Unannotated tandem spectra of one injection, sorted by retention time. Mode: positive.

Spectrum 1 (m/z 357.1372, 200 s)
[165.0920,37.0%]  [139.0402,100.0%]  [111.0441,21.9%]  [109.1009,61.3%]  [107.0487,58.0%]  [95.0511,15.1%]  [83.0497,15.0%]  [79.0541,41.3%]  [67.0543,14.2%]  [59.0493,15.0%]

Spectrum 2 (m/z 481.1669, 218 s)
[207.0644,15.4%]  [205.1149,3.3%]  [121.0257,3.4%]  [114.0740,7.8%]  [113.0718,100.0%]  [95.0626,12.6%]

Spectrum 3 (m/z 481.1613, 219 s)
[207.0660,10.8%]  [114.0768,2.7%]  [113.0709,100.0%]  [109.0348,3.3%]  [95.0602,15.2%]

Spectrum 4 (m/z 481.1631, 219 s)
[207.0670,11.0%]  [175.0469,2.1%]  [114.0717,5.5%]  [113.0714,100.0%]  [95.0610,10.6%]

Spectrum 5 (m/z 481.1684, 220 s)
[301.0818,2.2%]  [208.0683,3.0%]  [207.0635,14.2%]  [114.0734,10.2%]  [113.0710,100.0%]  [96.0596,3.3%]  [95.0591,10.4%]

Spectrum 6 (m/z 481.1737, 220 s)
[207.0681,17.7%]  [153.1349,2.2%]  [114.0763,5.8%]  [113.0718,100.0%]  [95.0605,11.1%]  [68.0500,2.3%]

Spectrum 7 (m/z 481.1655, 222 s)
[207.0661,11.8%]  [175.0342,3.1%]  [114.0756,6.3%]  [113.0705,100.0%]  [95.0598,12.4%]

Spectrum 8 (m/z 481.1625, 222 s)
[207.0660,15.7%]  [114.0736,6.1%]  [113.0713,100.0%]  [95.0604,10.9%]

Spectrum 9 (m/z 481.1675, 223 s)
[481.1725,6.9%]  [208.0658,2.1%]  [207.0646,15.3%]  [114.0725,5.4%]  [113.0712,100.0%]  [95.0614,10.8%]

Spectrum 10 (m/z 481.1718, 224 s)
[208.0633,3.6%]  [207.0648,14.7%]  [114.0747,6.3%]  [113.0709,100.0%]  [95.0597,10.7%]

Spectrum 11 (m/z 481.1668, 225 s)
[207.0629,15.6%]  [114.0759,4.6%]  [113.0711,100.0%]  [95.0602,10.1%]

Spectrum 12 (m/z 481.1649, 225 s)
[208.0691,3.1%]  [207.0646,16.2%]  [175.0408,2.3%]  [114.0752,5.0%]  [113.0707,100.0%]  [95.0602,14.3%]

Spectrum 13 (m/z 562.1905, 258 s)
[511.1086,6.9%]  [386.1962,5.9%]  [369.1170,11.8%]  [208.0695,13.0%]  [207.0658,100.0%]  [194.1460,7.6%]  [194.1045,42.2%]  [176.0917,11.2%]  [175.0483,7.3%]  [72.0558,6.9%]

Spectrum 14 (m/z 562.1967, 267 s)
[383.1439,4.5%]  [369.1404,9.9%]  [209.0817,7.7%]  [208.0675,12.1%]  [207.1845,5.2%]  [207.0672,100.0%]  [194.1010,48.1%]  [176.0907,5.7%]  [175.0391,4.0%]

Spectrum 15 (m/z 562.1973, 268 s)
[511.1405,3.8%]  [369.1190,10.7%]  [208.0688,12.9%]  [207.1944,4.1%]  [207.0648,100.0%]  [194.1052,33.3%]  [176.0941,6.1%]  [175.0396,3.2%]  [78.9611,3.3%]  [76.0249,3.1%]

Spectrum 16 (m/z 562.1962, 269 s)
[379.0874,4.1%]  [369.1126,14.8%]  [265.1763,3.6%]  [208.0689,8.3%]  [207.0652,100.0%]  [199.1000,4.0%]  [194.1003,43.9%]  [176.0969,10.7%]  [175.0417,3.9%]  [134.1277,5.7%]

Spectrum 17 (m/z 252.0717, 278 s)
[200.0992,5.0%]  [188.0715,7.8%]  [173.1321,5.2%]  [158.0971,4.6%]  [146.0567,21.3%]  [121.0861,14.5%]  [120.0808,100.0%]  [119.0763,4.9%]  [118.0651,10.5%]  [77.0404,4.4%]

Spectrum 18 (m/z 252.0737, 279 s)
[206.0795,5.0%]  [188.0757,10.9%]  [146.0605,10.4%]  [128.0510,5.6%]  [121.0887,9.8%]  [120.0806,100.0%]  [118.0625,5.7%]  [103.0507,6.6%]  [91.0539,6.0%]  [87.0202,5.0%]

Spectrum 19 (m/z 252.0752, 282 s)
[188.0680,8.7%]  [166.1058,4.0%]  [146.0597,16.5%]  [135.1148,5.0%]  [121.0841,11.6%]  [120.0808,100.0%]  [118.0646,8.2%]  [105.0684,6.5%]  [103.0527,6.2%]  [93.0717,8.1%]

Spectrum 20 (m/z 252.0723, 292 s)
[206.0845,5.8%]  [188.0698,10.0%]  [146.0588,31.5%]  [121.0810,16.6%]  [120.0808,100.0%]  [118.0622,8.3%]  [111.0413,5.2%]  [103.0545,10.9%]  [87.0101,9.2%]  [85.0625,5.3%]

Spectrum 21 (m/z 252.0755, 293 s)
[206.0850,10.4%]  [189.0795,3.2%]  [188.0697,7.4%]  [146.0627,19.5%]  [121.0817,9.4%]  [120.0811,100.0%]  [119.0760,3.3%]  [118.0678,9.4%]  [107.0845,3.5%]  [103.0570,6.2%]

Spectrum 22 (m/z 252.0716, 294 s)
[206.0792,5.8%]  [188.0671,11.2%]  [159.1140,3.4%]  [146.0596,22.2%]  [133.1028,3.3%]  [121.0827,10.6%]  [120.0815,100.0%]  [118.0644,6.7%]  [107.0825,3.1%]  [103.0506,5.3%]

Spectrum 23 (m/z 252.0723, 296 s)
[206.0798,5.0%]  [188.0706,7.6%]  [146.0603,23.1%]  [133.1100,3.0%]  [121.0836,9.2%]  [120.0811,100.0%]  [118.0660,11.4%]  [107.0573,3.1%]  [103.0564,3.4%]  [87.0080,6.3%]

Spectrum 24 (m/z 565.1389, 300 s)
[547.1452,74.9%]  [529.1356,81.5%]  [511.1240,68.1%]  [493.1110,63.1%]  [469.1145,71.8%]  [457.1177,52.6%]  [445.1142,79.3%]  [427.1018,78.4%]  [409.0908,100.0%]  [379.0795,61.7%]

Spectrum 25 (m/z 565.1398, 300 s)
[547.1479,51.3%]  [529.1380,86.6%]  [511.1190,100.0%]  [469.1181,46.7%]  [457.1129,57.2%]  [445.1115,68.2%]  [427.1069,90.5%]  [409.0941,83.6%]  [397.1008,38.8%]  [379.0781,59.2%]

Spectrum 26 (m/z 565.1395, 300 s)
[547.1407,67.6%]  [529.1360,75.9%]  [511.1243,59.3%]  [499.1205,40.8%]  [469.1137,38.2%]  [445.1130,40.5%]  [427.1000,100.0%]  [409.0893,86.0%]  [397.1013,39.1%]  [379.0833,37.2%]

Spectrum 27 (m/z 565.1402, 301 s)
[547.1470,55.5%]  [529.1342,100.0%]  [511.1292,81.4%]  [499.1177,47.1%]  [481.1157,41.0%]  [469.1114,53.8%]  [445.1135,54.9%]  [427.1078,87.2%]  [409.0942,64.9%]  [379.0829,49.4%]

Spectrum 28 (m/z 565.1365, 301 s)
[547.1566,55.9%]  [529.1351,90.3%]  [511.1210,71.4%]  [499.1220,45.1%]  [469.1072,51.1%]  [457.1104,42.1%]  [445.1188,45.3%]  [427.1004,91.9%]  [409.0928,100.0%]  [379.0805,58.1%]

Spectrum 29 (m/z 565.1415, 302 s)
[547.1426,59.9%]  [529.1285,79.0%]  [511.1221,79.2%]  [499.1232,54.2%]  [469.1097,53.5%]  [457.1087,53.1%]  [445.1109,51.5%]  [427.1024,100.0%]  [409.0921,97.7%]  [379.0786,61.7%]

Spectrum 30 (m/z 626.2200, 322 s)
[481.3168,5.3%]  [480.1889,5.0%]  [420.1349,5.5%]  [260.1266,9.3%]  [259.1266,15.0%]  [258.1271,100.0%]  [240.1196,6.6%]  [207.0724,10.7%]  [147.0430,7.0%]  [112.0878,17.8%]

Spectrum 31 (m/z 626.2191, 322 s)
[626.2267,61.2%]  [420.6522,4.6%]  [370.1243,4.6%]  [271.1591,5.0%]  [259.1262,23.5%]  [258.1235,100.0%]  [208.0717,4.5%]  [207.0645,11.9%]  [147.0471,5.8%]  [112.0888,16.2%]

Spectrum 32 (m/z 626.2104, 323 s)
[345.1332,4.3%]  [259.1249,32.2%]  [258.1222,100.0%]  [207.0652,14.1%]  [169.0566,5.9%]  [112.0875,17.5%]  [95.0651,4.7%]

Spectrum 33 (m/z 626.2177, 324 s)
[420.1782,4.1%]  [369.1017,4.2%]  [259.1265,19.3%]  [258.2364,8.3%]  [258.1227,100.0%]  [207.0636,17.7%]  [197.0735,4.5%]  [147.0423,9.3%]  [112.0904,13.8%]  [107.0443,4.6%]

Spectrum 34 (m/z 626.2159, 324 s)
[480.1875,4.9%]  [406.0522,4.4%]  [259.1292,21.0%]  [258.2213,4.7%]  [258.1260,100.0%]  [207.0647,10.6%]  [147.0417,11.9%]  [112.0860,9.9%]

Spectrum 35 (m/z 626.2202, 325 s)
[480.2017,10.1%]  [369.1191,6.5%]  [259.1317,8.8%]  [258.1267,100.0%]  [207.0633,18.9%]  [149.1327,4.8%]  [147.0447,7.1%]  [112.0868,24.7%]

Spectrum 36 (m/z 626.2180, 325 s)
[389.1310,4.3%]  [369.1348,5.1%]  [322.1426,3.9%]  [259.1283,22.8%]  [258.2600,5.2%]  [258.1245,100.0%]  [207.0659,10.8%]  [187.0906,4.1%]  [147.0438,6.8%]  [112.0892,18.7%]

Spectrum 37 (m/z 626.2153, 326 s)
[260.1278,3.5%]  [259.1312,11.8%]  [258.1244,100.0%]  [240.1104,5.6%]  [207.0633,11.6%]  [195.0934,3.9%]  [163.0444,3.5%]  [147.0456,4.5%]  [119.0601,4.1%]  [112.0867,11.9%]

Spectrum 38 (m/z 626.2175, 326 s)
[594.1074,3.9%]  [337.0506,3.4%]  [260.1466,4.5%]  [259.1264,22.4%]  [258.1241,100.0%]  [207.0661,16.1%]  [175.0330,4.8%]  [170.0942,4.3%]  [112.0853,18.9%]  [95.0583,3.3%]

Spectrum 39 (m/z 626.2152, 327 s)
[510.2406,3.3%]  [480.2016,3.6%]  [259.1258,13.1%]  [258.1228,100.0%]  [240.1144,3.0%]  [207.0648,9.0%]  [151.0808,3.0%]  [147.0415,4.4%]  [138.0652,3.4%]  [112.0896,14.8%]

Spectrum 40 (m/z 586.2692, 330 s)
[586.2725,75.0%]  [568.2649,10.2%]  [402.1401,5.7%]  [311.1217,5.9%]  [259.1270,12.0%]  [258.1224,100.0%]  [221.1050,5.4%]  [207.0632,8.1%]  [112.0859,17.5%]

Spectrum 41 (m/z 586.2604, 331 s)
[568.2870,4.2%]  [550.2347,4.0%]  [440.2349,4.6%]  [302.1950,4.4%]  [259.1294,11.5%]  [258.1240,100.0%]  [210.1221,5.3%]  [207.0655,5.1%]  [147.0407,6.2%]  [112.0852,8.6%]

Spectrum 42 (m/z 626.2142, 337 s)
[480.1928,2.2%]  [260.1297,3.0%]  [259.1275,15.6%]  [258.1243,100.0%]  [240.1135,2.4%]  [207.0627,9.9%]  [147.0441,8.1%]  [112.0865,11.1%]  [95.0595,2.7%]

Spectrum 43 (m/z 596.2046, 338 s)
[450.1980,5.8%]  [259.1303,24.8%]  [258.1265,100.0%]  [207.0955,6.7%]  [207.0574,15.7%]  [195.0622,5.4%]  [177.0488,12.6%]  [147.0432,8.3%]  [112.0853,17.9%]  [95.0587,5.1%]

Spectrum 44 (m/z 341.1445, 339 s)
[167.1069,33.7%]  [149.0958,32.3%]  [139.0394,100.0%]  [125.0597,23.1%]  [121.1028,27.7%]  [111.0447,86.9%]  [95.0857,12.8%]  [83.0476,17.3%]  [81.0689,18.2%]  [67.0555,12.5%]

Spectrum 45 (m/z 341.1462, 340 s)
[167.1075,34.8%]  [149.0975,19.3%]  [139.0391,85.2%]  [121.1016,31.4%]  [111.0432,100.0%]  [95.0883,15.6%]  [83.0477,22.8%]  [81.0698,15.5%]  [79.0486,15.7%]  [67.0527,15.7%]

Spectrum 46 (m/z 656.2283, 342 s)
[605.9415,2.2%]  [480.1985,2.2%]  [290.1399,2.1%]  [289.1349,11.8%]  [288.1324,100.0%]  [207.0652,9.2%]  [178.0520,2.2%]  [177.0516,6.3%]  [112.0873,6.8%]  [95.0581,2.0%]

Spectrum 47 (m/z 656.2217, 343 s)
[480.1801,4.4%]  [369.0946,2.9%]  [289.1393,17.9%]  [288.1340,100.0%]  [207.0642,10.0%]  [178.0573,2.6%]  [177.1295,2.6%]  [177.0531,13.0%]  [119.0433,2.6%]  [112.0873,12.6%]

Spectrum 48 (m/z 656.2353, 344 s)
[656.2429,100.0%]  [480.1931,4.1%]  [450.1917,3.6%]  [383.0987,3.3%]  [289.1354,16.6%]  [288.1331,90.4%]  [207.0621,8.8%]  [177.0545,13.9%]  [138.0588,3.0%]  [112.0870,13.4%]

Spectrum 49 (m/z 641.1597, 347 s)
[335.0664,7.1%]  [334.0597,19.1%]  [333.0604,100.0%]  [325.0935,5.8%]  [164.0595,4.3%]  [163.0362,8.8%]  [147.0633,7.9%]  [129.0515,15.3%]  [85.0241,7.6%]  [71.0478,8.8%]

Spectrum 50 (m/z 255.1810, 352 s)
[152.1167,18.0%]  [151.1118,100.0%]  [139.1048,8.1%]  [135.1199,7.8%]  [133.1016,17.7%]  [107.0857,24.6%]  [105.0698,7.6%]  [93.0704,10.0%]  [81.0682,12.1%]  [71.0492,9.7%]

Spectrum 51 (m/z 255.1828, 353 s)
[152.1156,10.3%]  [151.1116,100.0%]  [145.1014,10.5%]  [133.1010,17.8%]  [119.0852,13.7%]  [109.1001,12.1%]  [107.0855,14.9%]  [105.0714,12.6%]  [93.0694,16.3%]  [81.0698,10.9%]

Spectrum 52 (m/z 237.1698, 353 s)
[152.1186,13.5%]  [151.1119,100.0%]  [133.1036,29.9%]  [123.1251,12.4%]  [119.0823,24.7%]  [109.1010,14.3%]  [107.0867,43.8%]  [105.0701,23.1%]  [93.0698,30.5%]  [81.0681,16.1%]

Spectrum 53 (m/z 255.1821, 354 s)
[159.1169,10.5%]  [152.1121,17.4%]  [151.1110,100.0%]  [145.0853,7.4%]  [133.0993,14.9%]  [131.0841,9.4%]  [109.1136,10.6%]  [107.0841,25.5%]  [105.0745,9.1%]  [93.0708,16.9%]

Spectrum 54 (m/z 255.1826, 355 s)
[152.1159,15.7%]  [151.1115,100.0%]  [145.1023,7.1%]  [133.1001,11.8%]  [119.0843,6.1%]  [109.0642,9.6%]  [107.0848,16.8%]  [105.0696,7.5%]  [97.0676,5.8%]  [93.0680,12.9%]

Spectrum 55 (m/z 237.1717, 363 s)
[151.1120,100.0%]  [133.0971,17.9%]  [123.1146,11.1%]  [121.1035,12.5%]  [109.0993,13.4%]  [107.0874,39.4%]  [105.0703,19.8%]  [95.0853,12.1%]  [93.0703,19.5%]  [81.0692,28.8%]

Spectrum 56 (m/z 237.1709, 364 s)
[151.1121,100.0%]  [135.0787,9.9%]  [133.0986,20.9%]  [109.1053,8.8%]  [107.0868,42.9%]  [105.0698,15.3%]  [95.0858,8.2%]  [93.0714,23.0%]  [91.0535,15.9%]  [81.0671,16.1%]

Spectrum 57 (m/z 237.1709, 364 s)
[152.1101,15.8%]  [151.1114,100.0%]  [133.1025,15.9%]  [109.1030,19.1%]  [107.0873,33.0%]  [105.0712,19.7%]  [97.0634,13.2%]  [93.0679,14.2%]  [91.0534,14.4%]  [81.0696,25.3%]

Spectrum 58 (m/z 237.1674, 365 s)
[152.1130,14.1%]  [151.1123,100.0%]  [145.1059,11.4%]  [133.1022,11.9%]  [131.0841,9.2%]  [109.0995,16.4%]  [107.0848,30.4%]  [105.0697,20.1%]  [93.0691,22.5%]  [91.0517,15.8%]

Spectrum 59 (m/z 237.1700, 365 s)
[151.1113,100.0%]  [133.1042,13.1%]  [119.0859,9.4%]  [109.0975,10.5%]  [107.0864,33.1%]  [105.0705,18.3%]  [95.0849,10.0%]  [93.0713,17.1%]  [91.0530,7.9%]  [81.0699,12.6%]

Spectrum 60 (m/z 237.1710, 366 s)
[151.1101,100.0%]  [133.1059,12.6%]  [121.1008,12.6%]  [109.1023,12.4%]  [107.0864,32.5%]  [105.0702,23.6%]  [93.0696,31.0%]  [91.0566,11.1%]  [81.0682,19.1%]  [79.0559,11.0%]

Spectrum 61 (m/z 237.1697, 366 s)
[152.1145,9.2%]  [151.1127,100.0%]  [133.1023,17.8%]  [131.0788,8.1%]  [109.1018,11.5%]  [107.0863,33.2%]  [105.0717,7.0%]  [95.0883,6.2%]  [93.0691,20.2%]  [79.0557,8.8%]

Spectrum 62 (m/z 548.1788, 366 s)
[238.1873,5.0%]  [237.2031,6.5%]  [237.1605,5.7%]  [231.1801,6.4%]  [207.0611,18.6%]  [181.0870,11.6%]  [180.0881,100.0%]  [148.1167,5.0%]  [119.1043,8.1%]

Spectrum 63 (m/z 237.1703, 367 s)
[159.1163,10.3%]  [151.1109,100.0%]  [133.1001,11.0%]  [109.0997,9.0%]  [107.0849,27.8%]  [105.0698,13.7%]  [95.0849,9.4%]  [93.0700,28.0%]  [81.0714,9.5%]  [79.0527,12.0%]

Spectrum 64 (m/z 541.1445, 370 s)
[370.1339,6.2%]  [369.1105,10.1%]  [351.1115,8.4%]  [208.0781,6.8%]  [207.0647,100.0%]  [175.0443,6.3%]  [173.0410,10.3%]  [149.0969,5.1%]  [147.0429,9.0%]  [127.0337,5.2%]

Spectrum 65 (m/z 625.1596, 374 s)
[479.1313,3.4%]  [319.0729,3.8%]  [318.0688,20.1%]  [317.0653,100.0%]  [147.0658,4.0%]  [129.0533,5.8%]  [85.0284,12.0%]

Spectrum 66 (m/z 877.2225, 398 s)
[717.1806,6.1%]  [716.1853,4.8%]  [715.1785,20.8%]  [369.1198,33.9%]  [351.1328,4.2%]  [348.0757,7.2%]  [347.0753,31.5%]  [293.1394,4.7%]  [208.0644,4.5%]  [207.0655,100.0%]

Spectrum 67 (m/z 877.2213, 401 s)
[877.2220,5.7%]  [717.2082,7.6%]  [716.1797,21.2%]  [715.1874,45.1%]  [370.1181,8.3%]  [369.1209,18.8%]  [347.0754,53.3%]  [227.1063,4.7%]  [208.0641,16.1%]  [207.0667,100.0%]

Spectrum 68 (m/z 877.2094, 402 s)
[717.2427,5.9%]  [717.1716,8.4%]  [716.1904,21.2%]  [715.1825,44.2%]  [371.1305,5.6%]  [369.1171,25.0%]  [348.0798,5.3%]  [347.0718,44.5%]  [208.0683,19.4%]  [207.0652,100.0%]

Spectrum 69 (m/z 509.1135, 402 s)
[349.0855,2.8%]  [348.0786,17.8%]  [347.0763,100.0%]  [145.0484,4.1%]  [127.0398,3.1%]  [97.0294,2.4%]  [85.0278,10.1%]  [69.0327,2.2%]

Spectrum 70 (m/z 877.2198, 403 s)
[717.1917,7.4%]  [716.3313,4.0%]  [716.1934,19.7%]  [715.1891,35.9%]  [369.1220,16.2%]  [351.1076,4.8%]  [348.0769,4.2%]  [347.0735,22.3%]  [208.0663,4.0%]  [207.0653,100.0%]

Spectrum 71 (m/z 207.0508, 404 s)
[179.0688,21.0%]  [175.0425,11.7%]  [163.0458,12.7%]  [149.0229,29.4%]  [147.0460,36.9%]  [132.0220,30.4%]  [119.0503,54.0%]  [105.0783,13.9%]  [91.0535,100.0%]  [65.0359,13.0%]

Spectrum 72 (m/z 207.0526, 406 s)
[149.0239,19.2%]  [147.0447,27.6%]  [135.0479,8.3%]  [132.0215,31.9%]  [119.0509,47.4%]  [117.0328,7.8%]  [107.0529,7.4%]  [93.0788,8.1%]  [91.0532,100.0%]  [89.0371,14.8%]

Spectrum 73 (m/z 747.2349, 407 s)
[730.2428,21.2%]  [729.2388,59.9%]  [712.2416,14.7%]  [711.2289,36.4%]  [693.2197,23.4%]  [609.1921,14.4%]  [445.1164,33.7%]  [428.0954,26.4%]  [427.1020,100.0%]  [409.1122,14.2%]

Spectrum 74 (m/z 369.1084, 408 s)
[208.0683,15.6%]  [207.0648,100.0%]  [176.0451,6.1%]  [175.0407,37.5%]  [161.1267,7.0%]  [157.0708,5.4%]  [151.0395,7.0%]  [147.0431,11.4%]  [146.0900,5.8%]  [81.0321,5.4%]

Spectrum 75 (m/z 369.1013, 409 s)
[208.0697,13.0%]  [207.0643,100.0%]  [179.0807,6.1%]  [176.0373,5.9%]  [175.0393,41.4%]  [161.1296,5.8%]  [147.0453,11.5%]  [119.0477,7.4%]  [99.0417,7.1%]  [85.0289,7.8%]

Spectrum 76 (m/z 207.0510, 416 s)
[179.0676,9.2%]  [175.0611,10.7%]  [175.0358,9.8%]  [165.0540,8.1%]  [149.0207,11.7%]  [147.0443,25.8%]  [132.0155,16.9%]  [121.0269,7.9%]  [119.0507,26.7%]  [91.0544,100.0%]

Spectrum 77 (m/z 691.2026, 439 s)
[348.0883,12.3%]  [347.0775,100.0%]  [345.1529,16.4%]  [327.1550,14.5%]  [309.1369,8.8%]  [183.1024,24.0%]  [165.0954,28.5%]  [137.0934,14.1%]  [81.0703,23.4%]  [75.0436,18.3%]

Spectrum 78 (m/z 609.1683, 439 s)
[463.1234,6.6%]  [347.0976,4.3%]  [302.0764,19.1%]  [301.0704,100.0%]  [225.0960,4.3%]  [207.0633,15.1%]  [147.0611,4.6%]  [85.0282,8.1%]  [81.0681,4.7%]

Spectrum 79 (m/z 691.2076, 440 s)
[348.0850,15.8%]  [347.0758,100.0%]  [345.1524,17.1%]  [328.1485,6.7%]  [327.1448,13.5%]  [183.1022,40.5%]  [165.0933,27.5%]  [137.0963,7.1%]  [81.0690,26.1%]  [75.0439,17.2%]

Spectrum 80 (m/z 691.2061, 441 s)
[348.0776,16.3%]  [347.0765,100.0%]  [346.1541,4.8%]  [345.1531,27.6%]  [327.1425,10.4%]  [183.1021,36.0%]  [165.0916,35.3%]  [137.0957,8.7%]  [81.0709,16.1%]  [75.0442,14.8%]

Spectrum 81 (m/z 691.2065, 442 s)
[348.0781,14.1%]  [347.0756,100.0%]  [345.1561,22.5%]  [327.1425,14.5%]  [309.1297,6.7%]  [183.1025,33.0%]  [165.0912,29.3%]  [137.0968,10.9%]  [81.0694,20.6%]  [75.0457,12.0%]

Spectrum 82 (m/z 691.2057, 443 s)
[348.0807,14.0%]  [347.0757,100.0%]  [345.1580,21.1%]  [327.1414,10.0%]  [309.1332,5.2%]  [183.1021,27.2%]  [165.0905,24.3%]  [137.0969,9.1%]  [81.0698,22.5%]  [75.0441,13.4%]

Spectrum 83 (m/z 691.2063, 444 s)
[348.0793,17.3%]  [347.0763,100.0%]  [345.1526,22.1%]  [327.1461,13.0%]  [309.1321,6.9%]  [183.1008,35.1%]  [165.0909,31.5%]  [137.0951,9.4%]  [81.0703,23.0%]  [75.0434,13.8%]

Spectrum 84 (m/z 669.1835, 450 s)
[524.1531,5.8%]  [523.1451,14.9%]  [369.1176,3.9%]  [363.1550,4.2%]  [363.0710,3.7%]  [362.0963,24.0%]  [361.0919,100.0%]  [207.0616,14.4%]  [129.0510,13.5%]  [85.0297,4.7%]

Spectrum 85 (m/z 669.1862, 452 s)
[524.1468,3.3%]  [523.1488,8.4%]  [369.1420,3.4%]  [363.1058,3.7%]  [362.0980,20.6%]  [361.0915,100.0%]  [359.1034,2.4%]  [207.0662,10.2%]  [147.0686,2.5%]  [71.0489,3.5%]

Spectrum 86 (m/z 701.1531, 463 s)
[369.1188,22.0%]  [351.1059,10.8%]  [334.0667,3.8%]  [333.0589,13.0%]  [331.1252,4.4%]  [208.0675,18.8%]  [207.0670,100.0%]  [175.0400,5.6%]  [163.0358,3.5%]  [119.0484,3.8%]

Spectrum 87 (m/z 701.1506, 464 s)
[370.1841,4.5%]  [370.1290,4.2%]  [369.1151,18.0%]  [351.1189,5.6%]  [334.0710,6.9%]  [333.0567,18.4%]  [331.0907,3.7%]  [226.0675,3.7%]  [208.0665,20.6%]  [207.0656,100.0%]

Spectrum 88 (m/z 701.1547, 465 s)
[630.1718,2.5%]  [601.5508,2.4%]  [369.1238,12.2%]  [352.1000,3.3%]  [351.1096,5.9%]  [333.0594,24.5%]  [331.0793,3.9%]  [208.0698,19.4%]  [207.0649,100.0%]  [175.0379,5.4%]

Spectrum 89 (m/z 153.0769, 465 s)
[115.0535,20.7%]  [109.0652,71.8%]  [107.0867,11.9%]  [107.0532,10.4%]  [94.0421,41.1%]  [91.0543,100.0%]  [81.0704,32.1%]  [79.0563,20.9%]  [77.0360,13.6%]  [65.0404,13.1%]

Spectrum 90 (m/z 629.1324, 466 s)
[613.2538,6.5%]  [348.0821,12.8%]  [347.0742,75.3%]  [283.0827,11.9%]  [266.0671,6.9%]  [265.0695,21.3%]  [207.0640,8.1%]  [139.0389,34.0%]  [122.0323,6.2%]  [121.0282,100.0%]

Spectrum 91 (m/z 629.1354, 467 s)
[348.0736,12.4%]  [347.0781,100.0%]  [284.0747,7.5%]  [283.0851,14.8%]  [266.0679,8.3%]  [265.0703,28.4%]  [207.0697,6.8%]  [145.0444,7.0%]  [139.0411,21.2%]  [121.0283,97.8%]

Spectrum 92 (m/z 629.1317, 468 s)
[348.0807,21.2%]  [347.0766,98.8%]  [283.0817,12.5%]  [266.0706,7.2%]  [265.0708,27.3%]  [145.0494,3.8%]  [139.0382,27.1%]  [122.0292,10.4%]  [121.0289,100.0%]  [97.0330,5.2%]

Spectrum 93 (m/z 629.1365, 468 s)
[348.1718,5.6%]  [348.0802,20.9%]  [347.0759,100.0%]  [283.0843,15.9%]  [266.0727,7.8%]  [265.0713,27.0%]  [145.0485,5.3%]  [139.0405,14.9%]  [122.0317,11.8%]  [121.0289,87.6%]

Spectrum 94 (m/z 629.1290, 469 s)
[349.0768,3.4%]  [348.0774,17.7%]  [347.0765,100.0%]  [284.0837,5.6%]  [283.1736,4.0%]  [283.0781,14.1%]  [265.0669,28.2%]  [139.0389,19.9%]  [122.0321,11.1%]  [121.0290,90.3%]

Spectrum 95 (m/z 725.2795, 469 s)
[341.1347,7.3%]  [339.1078,31.4%]  [322.1009,12.5%]  [321.0956,85.8%]  [275.0908,10.7%]  [208.0670,12.6%]  [207.1378,25.8%]  [207.0661,100.0%]  [167.0335,68.8%]  [97.0287,14.4%]

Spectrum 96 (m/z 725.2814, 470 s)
[339.1078,37.6%]  [322.0967,20.8%]  [321.0945,95.7%]  [303.0858,8.1%]  [275.0903,17.7%]  [208.0649,14.4%]  [207.1373,25.0%]  [207.0667,100.0%]  [167.0347,82.8%]  [97.0287,21.7%]

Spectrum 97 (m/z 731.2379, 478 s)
[714.2705,23.0%]  [713.2501,55.0%]  [695.2274,39.2%]  [677.2354,28.1%]  [659.2297,20.6%]  [445.1118,35.2%]  [428.1072,37.9%]  [427.1001,100.0%]  [361.0880,20.7%]  [207.0628,53.9%]

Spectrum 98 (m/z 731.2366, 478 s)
[714.2408,24.6%]  [713.2433,50.5%]  [696.2493,23.2%]  [695.2258,47.2%]  [677.2155,33.9%]  [445.1037,20.8%]  [428.1020,36.3%]  [427.1024,100.0%]  [409.0897,22.7%]  [207.0663,47.9%]

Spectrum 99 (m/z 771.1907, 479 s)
[753.2386,24.4%]  [753.1782,26.9%]  [736.1794,14.3%]  [735.2079,12.3%]  [445.1052,22.6%]  [428.1049,26.0%]  [427.1041,88.6%]  [409.0946,23.1%]  [208.0692,14.4%]  [207.0648,100.0%]

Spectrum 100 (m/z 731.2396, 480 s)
[714.2325,24.5%]  [713.2475,51.6%]  [695.2326,38.0%]  [677.2244,25.1%]  [445.1206,22.2%]  [428.1038,26.8%]  [427.1033,92.9%]  [409.0869,21.5%]  [369.1219,22.5%]  [207.0652,100.0%]

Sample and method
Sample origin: Eremophila latrobei
Acquired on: micrOTOF-Q II
Phylogenetic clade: h10
Material: leaf extract
Setting: eremean
Study: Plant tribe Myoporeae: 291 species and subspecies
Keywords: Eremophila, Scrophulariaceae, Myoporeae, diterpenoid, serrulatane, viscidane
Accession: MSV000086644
